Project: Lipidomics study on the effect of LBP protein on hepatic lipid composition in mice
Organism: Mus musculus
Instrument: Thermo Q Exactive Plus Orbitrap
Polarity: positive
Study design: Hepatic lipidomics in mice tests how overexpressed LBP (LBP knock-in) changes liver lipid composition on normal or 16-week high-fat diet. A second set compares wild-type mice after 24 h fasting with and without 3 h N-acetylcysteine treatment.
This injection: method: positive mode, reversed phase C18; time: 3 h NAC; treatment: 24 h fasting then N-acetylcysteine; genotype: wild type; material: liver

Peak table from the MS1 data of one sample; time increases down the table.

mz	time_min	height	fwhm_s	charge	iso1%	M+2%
526.2926	10.31	9.1e5	9	-	-	-
802.5732	10.32	5.6e6	6	1	61	19
772.5771	10.32	2.8e6	7	-	-	-
1528.1055	10.32	2.7e6	4	1	68	-
1563.1515	10.32	1.3e6	4	1	111	-
1601.1673	10.32	1.2e6	5	-	-	-
508.2809	10.32	1.1e6	4	-	-	-
594.5810	10.34	4.3e6	6	1	42	-
1550.1131	10.34	4.3e6	5	1	87	-
797.6530	10.34	3.6e6	5	1	57	-
1584.1203	10.34	1.8e6	4	-	-	-
201.6390	10.34	8.8e5	5	-	-	-
201.6441	10.34	7.5e5	7	-	-	-
206.1562	10.34	6.4e5	4	-	-	-
829.6778	10.36	3.6e6	5	1	63	-
665.5499	10.36	1.1e6	4	-	-	-
206.1506	10.36	1.1e6	4	-	-	-
743.5748	10.36	8.4e5	10	-	-	-
206.4015	10.36	6.9e5	7	-	-	-
771.6401	10.38	2.2e6	7	1	65	-
846.5955	10.38	1.8e6	8	1	51	-
828.5498	10.38	1.4e6	9	1	81	-
1237.8139	10.38	1.0e6	5	-	-	-
890.6375	10.39	2.8e6	6	1	70	-
810.6778	10.39	2.4e6	5	-	-	-
768.5871	10.41	5.6e6	7	1	35	-
742.5718	10.41	1.6e6	11	-	-	-
679.4694	10.44	5.5e6	5	-	-	-
313.2728	10.44	4.7e6	7	1	18	-
639.4955	10.44	4.6e6	9	-	-	-
687.5697	10.44	4.0e6	11	-	-	-
1252.7742	10.44	3.8e6	11	1	73	34
790.5615	10.44	3.5e6	30	-	-	-
641.5143	10.44	3.4e6	6	1	42	-
1235.7487	10.44	2.4e6	10	1	56	-
836.5419	10.44	2.1e6	19	1	48	-
647.5027	10.44	7.1e5	19	-	-	-
578.5493	10.44	5.8e5	4	-	-	-
874.7834	10.45	8.5e6	17	1	60	-
876.7982	10.45	8.0e6	5	-	-	-
